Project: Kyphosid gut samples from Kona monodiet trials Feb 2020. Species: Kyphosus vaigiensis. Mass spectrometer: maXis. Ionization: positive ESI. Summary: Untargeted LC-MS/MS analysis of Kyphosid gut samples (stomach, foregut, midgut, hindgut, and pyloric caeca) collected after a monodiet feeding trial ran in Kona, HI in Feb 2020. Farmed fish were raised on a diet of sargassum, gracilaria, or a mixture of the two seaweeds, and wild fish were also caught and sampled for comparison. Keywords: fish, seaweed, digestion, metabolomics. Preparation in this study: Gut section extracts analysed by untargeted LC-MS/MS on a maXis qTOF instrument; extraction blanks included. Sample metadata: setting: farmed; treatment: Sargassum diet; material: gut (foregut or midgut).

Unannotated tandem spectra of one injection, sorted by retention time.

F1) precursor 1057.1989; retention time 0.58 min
(131.034 10%)
(141.018 7%)
(159.028 92%)
(160.029 6%)
(177.039 100%)
(178.041 5%)
(187.024 4%)
(193.036 4%)
(287.042 4%)
(289.054 14%)
(299.040 10%)
(317.050 46%)
(318.057 6%)
(333.044 5%)
(335.060 48%)
(336.066 6%)
(351.055 4%)
(353.073 36%)
(354.075 6%)
(493.083 4%)
(511.093 5%)
(529.097 4%)

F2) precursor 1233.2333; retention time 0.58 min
(131.035 9%)
(147.112 11%)
(156.080 4%)
(159.029 67%)
(160.033 4%)
(177.040 100%)
(299.036 6%)
(317.052 32%)
(318.053 4%)
(333.048 8%)
(335.060 59%)
(336.063 13%)
(351.060 7%)
(353.071 45%)
(354.071 10%)
(493.087 10%)
(509.074 5%)
(511.098 8%)
(529.107 7%)
(551.084 4%)
(727.117 5%)
(903.148 6%)

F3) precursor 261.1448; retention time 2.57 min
(84.046 100%)
(84.082 5%)
(85.051 3%)
(86.097 72%)
(87.100 4%)
(102.055 3%)
(114.055 5%)
(120.079 3%)
(130.050 17%)
(132.102 17%)
(142.049 4%)
(152.104 5%)
(170.118 21%)
(197.130 4%)
(198.112 27%)
(199.117 4%)
(244.118 9%)

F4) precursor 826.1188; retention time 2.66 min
(146.060 3%)
(188.070 34%)
(189.074 4%)
(205.097 13%)
(622.030 100%)
(623.032 14%)
(624.035 2%)

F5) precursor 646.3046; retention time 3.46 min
(102.055 6%)
(141.101 7%)
(169.097 13%)
(183.113 13%)
(186.124 97%)
(187.108 13%)
(197.091 6%)
(201.123 28%)
(205.082 24%)
(211.108 9%)
(214.118 100%)
(215.119 11%)
(229.118 17%)
(244.129 8%)
(284.123 7%)
(309.108 7%)
(326.134 26%)
(343.161 77%)
(344.163 19%)
(433.195 8%)
(442.232 15%)
(443.230 6%)

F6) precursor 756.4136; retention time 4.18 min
(86.098 20%)
(136.075 13%)
(171.113 12%)
(173.091 11%)
(185.129 12%)
(201.086 48%)
(203.099 11%)
(213.089 11%)
(215.139 100%)
(227.176 12%)
(229.119 11%)
(229.155 13%)
(243.135 20%)
(244.092 12%)
(314.171 60%)
(315.172 11%)
(330.168 27%)
(342.201 33%)
(343.202 12%)
(427.256 23%)
(542.281 41%)
(543.283 12%)

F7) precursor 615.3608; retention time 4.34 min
(86.097 32%)
(120.080 32%)
(129.101 13%)
(130.065 13%)
(173.128 41%)
(188.071 15%)
(197.128 23%)
(199.179 20%)
(201.123 30%)
(211.145 13%)
(213.159 12%)
(215.139 75%)
(226.155 21%)
(227.102 12%)
(229.153 19%)
(243.133 100%)
(244.137 15%)
(258.141 12%)
(261.153 14%)
(273.134 12%)
(314.209 12%)
(332.141 21%)

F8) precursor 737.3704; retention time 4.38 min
(86.098 40%)
(120.080 26%)
(136.077 13%)
(159.091 37%)
(166.088 12%)
(173.128 19%)
(187.144 60%)
(197.127 30%)
(201.123 23%)
(215.139 100%)
(229.114 20%)
(229.155 25%)
(243.134 45%)
(244.139 21%)
(261.154 17%)
(281.113 22%)
(344.181 78%)
(345.185 14%)
(394.195 14%)
(429.274 13%)
(458.220 12%)
(473.187 14%)

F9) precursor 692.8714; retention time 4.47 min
(86.096 5%)
(120.080 9%)
(171.113 4%)
(173.091 7%)
(181.097 13%)
(199.107 9%)
(201.086 24%)
(201.122 5%)
(213.086 4%)
(215.139 100%)
(216.141 16%)
(217.139 4%)
(229.118 6%)
(229.155 5%)
(280.164 5%)
(298.177 9%)
(300.156 9%)
(314.207 5%)
(328.165 8%)
(346.176 5%)
(397.248 5%)
(429.199 6%)

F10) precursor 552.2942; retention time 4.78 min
(86.097 4%)
(104.108 4%)
(145.101 2%)
(157.102 3%)
(159.117 2%)
(160.005 3%)
(178.014 27%)
(184.073 100%)
(185.076 7%)
(215.081 2%)
(397.308 15%)
(398.313 9%)
(415.318 12%)
(416.324 7%)
(498.264 3%)
(516.275 15%)
(517.276 5%)
(532.301 4%)
(534.290 4%)
(552.291 6%)

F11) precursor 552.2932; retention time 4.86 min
(86.097 4%)
(104.107 30%)
(125.000 3%)
(137.059 3%)
(160.004 10%)
(178.014 60%)
(179.015 2%)
(180.009 3%)
(184.073 100%)
(185.076 7%)
(215.137 2%)
(258.111 3%)
(277.176 2%)
(397.309 4%)
(498.263 2%)
(516.275 7%)
(517.279 2%)
(532.270 16%)
(533.271 5%)
(534.285 13%)
(550.279 9%)
(552.293 26%)

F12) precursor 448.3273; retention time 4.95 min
(236.149 8%)
(446.311 12%)
(448.326 100%)
